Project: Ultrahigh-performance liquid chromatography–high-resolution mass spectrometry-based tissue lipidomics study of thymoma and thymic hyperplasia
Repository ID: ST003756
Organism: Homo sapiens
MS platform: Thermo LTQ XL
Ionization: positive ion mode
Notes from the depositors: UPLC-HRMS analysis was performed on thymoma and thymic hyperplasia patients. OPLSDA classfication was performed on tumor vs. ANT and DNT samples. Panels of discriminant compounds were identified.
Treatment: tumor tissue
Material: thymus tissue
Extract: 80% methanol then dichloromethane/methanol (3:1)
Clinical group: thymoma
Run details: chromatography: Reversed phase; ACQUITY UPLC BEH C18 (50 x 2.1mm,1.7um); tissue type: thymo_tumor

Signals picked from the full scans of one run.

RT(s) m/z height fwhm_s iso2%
672 610.512 1.2e4 13 -
673 615.494 5.1e4 12 -
673 384.346 2.4e4 62 -
673 116.070 2.1e4 34 -
673 196.841 1.4e4 10 -
673 820.617 1.4e4 19 -
677 752.534 2.2e4 10 -
677 610.564 1.6e4 8 -
678 184.073 1.9e4 20 -
678 610.559 1.7e4 17 -
678 610.520 1.5e4 11 -
679 874.664 3.2e4 19 -
679 636.578 1.7e4 16 -
681 145.169 3.3e4 20 -
682 429.404 3.9e4 20 -
682 641.509 2.6e4 15 -
682 274.274 2.4e4 29 -
683 111.091 4.7e4 24 -
683 311.013 3.9e4 32 -
683 657.483 1.8e4 18 -
683 330.336 1.5e4 17 -
684 174.160 5.3e4 23 -
684 171.149 2.8e4 32 -
684 139.122 1.9e4 21 -
685 567.581 9.2e4 12 -
685 436.340 2.5e4 24 -
685 116.143 2.1e4 21 -
685 636.530 1.5e4 13 -
685 358.367 1.4e4 26 -
686 704.557 6.8e4 15 -
686 240.268 6.0e4 16 -
686 115.122 5.4e4 26 -
686 521.538 3.1e4 15 -
686 593.596 2.0e4 14 -
686 250.956 1.8e4 23 -
686 184.180 1.4e4 20 -
687 116.106 1.3e4 25 -
688 824.649 3.1e4 20 -
688 266.284 1.8e4 20 -
690 638.559 3.7e4 10 -
690 530.527 2.7e4 24 -
691 754.575 1.0e5 15 -
691 780.589 4.1e4 17 -
691 611.606 3.3e4 9 -
695 755.578 4.1e4 16 -
695 762.550 1.9e4 19 -
695 781.593 1.8e4 14 -
695 762.494 1.2e4 13 -
696 762.569 6.1e4 13 12
696 789.659 5.5e4 12 -
696 762.640 5.2e4 12 -
696 788.536 4.7e4 7 -
696 762.558 2.9e4 6 -
696 762.672 2.5e4 7 -
696 762.526 2.2e4 14 -
696 789.783 1.6e4 5 -
696 789.710 1.5e4 7 -
697 789.690 3.0e4 4 -
697 788.809 1.8e4 7 -
699 788.667 5.6e4 12 -
699 661.557 3.0e4 16 -
699 788.379 1.4e4 29 -
700 789.547 3.2e4 28 -
700 788.942 1.6e4 8 -
700 766.611 1.5e4 16 -
700 730.561 1.2e4 23 -
701 788.491 3.0e4 19 -
701 826.627 2.2e4 18 -
701 789.505 2.1e4 26 -
701 190.653 1.6e4 17 -
701 842.587 1.5e4 21 -
701 788.346 1.3e4 11 -
701 198.723 1.3e4 11 -
702 660.554 7.3e4 17 -
702 789.712 2.4e4 25 -
702 762.696 1.5e4 14 -
702 762.518 1.5e4 17 -
702 789.492 1.5e4 30 -
702 762.657 1.9e4 18 -
703 788.558 6.9e4 26 -
703 797.603 2.4e4 7 -
703 762.664 2.3e4 17 -
703 788.869 1.8e4 26 -
703 788.350 1.8e4 18 -
703 789.748 1.7e4 29 -
704 788.677 7.5e4 30 14
704 789.670 2.8e4 13 -
704 788.450 2.6e4 27 -
704 283.741 2.3e4 33 -
704 822.632 2.3e4 20 -
704 762.541 1.7e4 10 -
704 788.913 1.6e4 17 -
705 822.596 2.5e4 17 -
705 820.580 1.5e4 11 -
705 789.791 1.4e4 19 -
706 196.835 2.7e4 5 -
706 788.764 2.6e4 25 -
706 788.397 2.2e4 17 -
706 789.699 2.1e4 12 -
706 198.719 1.6e4 14 -
706 788.254 1.2e4 22 -
707 788.532 5.4e4 20 -
707 788.708 4.6e4 26 -
707 788.834 2.4e4 20 28
707 788.390 2.0e4 13 -
707 197.407 1.8e4 33 -
707 788.887 1.7e4 18 -
707 789.019 1.6e4 19 -
707 944.698 1.4e4 11 -
707 789.758 1.3e4 26 -
707 788.223 1.3e4 26 -
707 789.832 1.2e4 9 -
708 197.156 3.9e4 33 -
708 788.925 2.1e4 20 -
708 762.560 2.0e4 11 -
708 788.292 1.7e4 9 -
708 823.600 1.4e4 10 -
708 787.616 1.3e4 42 -
709 273.493 2.0e4 8 -
709 840.632 2.0e4 10 -
709 788.370 1.8e4 18 -
709 788.945 1.7e4 18 -
709 788.892 1.4e4 16 -
710 197.282 1.8e4 28 -
710 811.627 1.8e4 9 -
710 814.593 1.5e4 15 -
710 788.320 1.5e4 17 -
710 789.766 1.5e4 24 -
711 788.545 6.7e4 27 -
711 790.566 3.8e4 26 -
711 811.632 2.4e4 16 -
711 687.573 2.0e4 20 -
711 788.877 1.6e4 15 -
711 788.333 1.5e4 21 -
711 788.358 1.4e4 24 -
711 823.635 1.4e4 20 -
711 789.324 1.4e4 5 -
712 788.512 4.7e4 18 -
712 196.837 3.0e4 25 -
712 811.597 2.4e4 33 -
712 788.904 1.7e4 21 -
712 788.682 7.0e4 6 -
712 788.498 2.8e4 28 -
712 788.461 2.5e4 28 -
712 788.231 1.3e4 8 -
713 788.564 8.7e4 5 -
713 788.470 3.5e4 14 -
713 788.745 2.8e4 31 -
713 788.432 2.1e4 33 -
713 788.851 1.9e4 15 -
713 788.300 1.7e4 24 -
713 788.310 1.4e4 24 -
714 788.728 6.0e4 11 -
714 789.561 4.2e4 26 -
714 788.756 3.3e4 27 -
714 789.526 2.2e4 27 -
714 198.716 1.7e4 22 -
714 788.337 1.7e4 5 -
714 788.367 1.5e4 13 -
714 794.861 1.3e4 17 -
715 788.694 8.1e4 23 -
715 810.595 6.2e4 38 -
715 788.524 5.0e4 27 14
715 196.837 2.3e4 8 -
715 904.581 2.1e4 37 -
715 655.529 1.4e4 9 -
715 788.977 1.3e4 18 -
715 812.712 1.3e4 6 -
716 121.122 1.3e5 57 -
716 198.714 1.8e4 5 -
717 788.731 3.2e4 9 -
717 798.650 1.6e4 10 -
717 789.450 1.2e4 27 -
718 791.643 2.1e4 6 -
718 812.702 1.4e4 20 -
718 812.629 1.4e4 14 -
719 786.657 9.4e4 19 -
719 592.564 3.8e4 21 -
719 619.583 3.1e4 18 -
719 198.720 1.2e4 15 -
720 798.633 1.2e5 20 12
720 811.644 3.6e4 6 -
720 762.580 1.5e4 7 -
721 196.840 2.4e4 8 -
721 814.559 1.4e4 27 -
722 618.580 8.3e4 21 -
722 811.706 2.7e4 17 -
722 788.840 1.4e4 6 -
723 970.714 3.2e4 18 -
723 734.604 2.9e4 19 -
723 664.573 1.6e4 6 -
723 814.587 1.6e4 21 -
723 748.584 1.4e4 7 -
723 815.666 1.4e4 24 -
725 890.659 4.7e4 16 19
725 789.571 1.9e4 10 -
725 787.603 1.2e4 31 -
726 663.637 2.7e4 18 -
726 971.718 2.2e4 15 -
726 760.621 1.7e4 14 -
728 788.652 5.6e4 10 -
728 644.559 1.3e4 19 -
729 789.585 3.2e4 6 -
730 786.600 2.7e4 43 -
730 824.660 1.6e4 9 -
730 780.579 1.5e4 18 -
730 648.554 1.2e4 17 -
731 815.671 1.3e4 13 -
732 814.604 3.1e4 10 12
732 692.607 2.2e4 19 -
733 814.687 1.5e4 41 -
735 691.605 1.3e5 19 -
736 814.571 1.3e4 20 -
737 850.664 1.6e4 18 -
742 593.595 2.7e4 40 -
743 121.122 1.2e5 14 -
743 837.680 1.3e4 32 -
745 113.107 1.1e5 45 -
748 177.033 9.3e4 66 -
753 121.122 1.2e5 6 -
754 645.599 3.8e4 19 -
754 690.656 2.4e4 21 -
754 618.543 1.2e4 17 -
757 644.596 1.2e5 19 -
757 689.654 6.3e4 18 -
758 776.614 2.3e4 26 -
760 746.603 2.7e4 20 -
760 740.617 1.9e4 19 15
762 746.537 2.9e4 20 10
762 792.628 1.6e4 18 -
762 747.595 1.4e4 23 -
762 777.617 1.3e4 26 -
762 644.559 1.2e4 23 -
763 768.549 2.8e4 21 -
765 121.122 1.3e5 10 -
765 712.585 2.3e4 17 -
765 618.591 1.4e4 20 -
765 862.535 1.2e4 26 -
766 598.575 1.8e4 24 -
766 769.552 1.3e4 21 -
768 663.649 2.2e4 26 -
768 605.525 1.7e4 14 -
768 756.631 1.6e4 15 12
768 605.507 1.5e4 14 -
769 614.557 1.6e4 17 -
769 746.613 1.5e4 20 -
770 121.122 1.2e5 13 -
771 240.268 7.3e4 26 -
771 746.591 3.4e4 24 -
771 502.291 1.6e4 18 -
771 605.517 1.3e4 12 -
772 624.554 1.6e4 18 -
773 581.597 1.2e5 24 5
773 113.107 1.2e5 18 -
773 521.539 3.1e4 20 -
773 529.515 1.3e4 71 -
773 787.666 1.3e4 19 21
774 652.585 1.3e4 23 -
775 808.664 4.7e4 17 -
777 824.650 6.4e4 24 -
778 132.101 7.5e4 92 -
778 809.666 1.9e4 21 -
778 130.086 1.3e4 55 -
779 812.613 2.9e4 20 -
781 547.554 1.3e4 28 -
782 813.617 1.3e4 25 -
782 680.580 1.3e4 18 -
784 530.528 8.7e4 31 -
784 266.284 3.3e4 30 -
786 113.107 1.2e5 4 -
787 608.615 5.7e4 45 -
787 848.649 1.3e4 23 -
790 113.107 1.3e5 6 -
790 139.122 3.8e4 58 -
790 141.138 1.7e4 53 -
790 104.070 1.5e4 87 -
791 115.122 7.7e4 66 -
792 798.599 9.9e4 17 -
794 113.107 1.2e5 7 -
795 502.497 9.8e4 59 -
796 675.609 3.0e4 25 -
797 813.683 8.9e4 19 9
797 646.575 6.2e4 24 -
799 674.607 8.8e4 24 -
799 503.500 2.4e4 62 -
799 772.617 1.3e4 24 -
801 802.631 1.3e5 27 7
801 831.693 9.4e4 19 9
803 528.512 4.2e4 71 -
803 787.251 1.2e4 17 38
804 648.590 2.1e4 24 -
805 742.632 1.8e4 21 -
806 143.154 1.2e4 50 -
807 773.651 3.4e4 27 -
807 786.250 2.0e4 18 -
807 114.091 1.4e4 69 -
808 633.628 6.9e4 34 6
808 171.149 3.6e4 121 -
808 184.073 2.2e4 96 -
808 125.107 1.8e4 61 -
808 100.111 1.7e4 56 -
808 892.675 1.4e4 42 -
808 157.133 1.3e4 54 -
811 113.107 1.3e5 16 -
811 145.169 6.0e4 66 -
811 250.956 3.5e4 51 -
811 184.180 2.4e4 60 -
812 104.106 1.8e4 60 -
812 116.106 1.8e4 110 -
814 117.138 2.1e4 59 -
814 324.216 2.1e4 49 -
814 130.158 1.7e4 49 -
816 113.107 1.2e5 12 -
816 274.274 3.6e4 122 -
817 116.143 3.3e4 103 -
817 632.595 1.4e4 25 -
818 115.122 8.1e4 58 -
818 659.643 1.7e4 23 15
822 121.122 1.1e5 5 -
823 614.570 6.0e4 15 -
824 111.091 7.1e4 123 -
824 825.679 1.8e4 31 -
824 530.345 1.7e4 90 -
825 554.527 1.7e4 34 -
827 829.677 1.1e5 15 -
828 750.625 3.7e4 17 -
829 818.588 3.5e4 56 -
829 852.670 1.4e4 20 -
830 662.593 4.3e4 15 -
830 830.679 4.2e4 16 -
830 1181.058 1.8e4 13 -
830 718.621 1.7e4 14 -
830 196.839 1.3e4 8 -
831 663.548 1.9e4 11 -
832 714.600 3.8e4 17 -
832 845.606 1.6e4 65 -
833 667.525 7.8e4 12 10
833 683.499 3.4e4 11 -
833 762.598 2.7e4 12 13
833 693.610 2.1e4 14 -
833 1182.062 1.8e4 13 -
833 196.841 1.5e4 12 -
833 633.484 1.4e4 17 -
833 693.539 1.2e4 13 -
834 617.509 4.0e4 15 11
834 662.540 3.0e4 13 -
834 662.521 1.3e4 9 -
835 844.603 3.1e4 67 -
835 663.601 1.9e4 11 -
836 800.651 7.4e4 23 12
836 824.650 7.3e4 14 -
836 824.614 5.1e4 12 14
836 803.659 1.6e4 10 -
836 665.490 1.5e4 17 -
836 812.613 1.5e4 16 -
839 174.160 7.9e4 123 -
839 330.336 2.4e4 84 -
840 806.603 8.0e4 11 10
840 358.367 2.6e4 84 -
841 384.346 5.1e4 30 -
842 552.570 6.2e4 8 5
843 798.598 5.8e4 14 -
843 1134.785 1.5e4 9 -
844 780.589 1.3e5 10 4
844 429.404 1.0e5 22 -
847 826.666 1.1e5 9 9
847 436.341 7.1e4 15 -
847 430.407 1.7e4 24 -
847 832.617 1.5e4 10 20
848 760.583 3.8e4 28 8
848 623.644 3.2e4 7 -
848 810.598 2.3e4 10 -
849 756.588 1.5e4 22 -
850 516.424 1.3e4 27 -
851 643.525 7.7e4 7 6
851 506.528 1.7e4 7 -
851 691.506 1.7e4 8 -
852 659.499 3.4e4 7 -
852 641.578 3.2e4 7 -
852 639.549 1.2e4 5 -
853 852.681 9.4e4 11 9
853 630.617 2.1e4 8 -
853 603.531 1.4e4 12 -
853 716.636 1.3e4 6 -
853 639.595 1.2e4 6 -
855 813.420 1.6e4 10 -
856 835.662 8.4e4 9 16
856 883.644 6.1e4 12 16
856 814.824 2.0e4 9 -
856 851.635 1.6e4 8 -
856 814.782 1.4e4 10 -
856 813.445 1.4e4 8 -
856 813.453 1.4e4 7 -
856 813.401 1.2e4 8 -
857 203.424 3.1e4 12 -
857 814.632 2.9e4 7 -
857 825.658 2.2e4 9 -
857 203.549 1.7e4 7 -
857 813.410 1.6e4 10 -
857 814.834 1.5e4 9 -
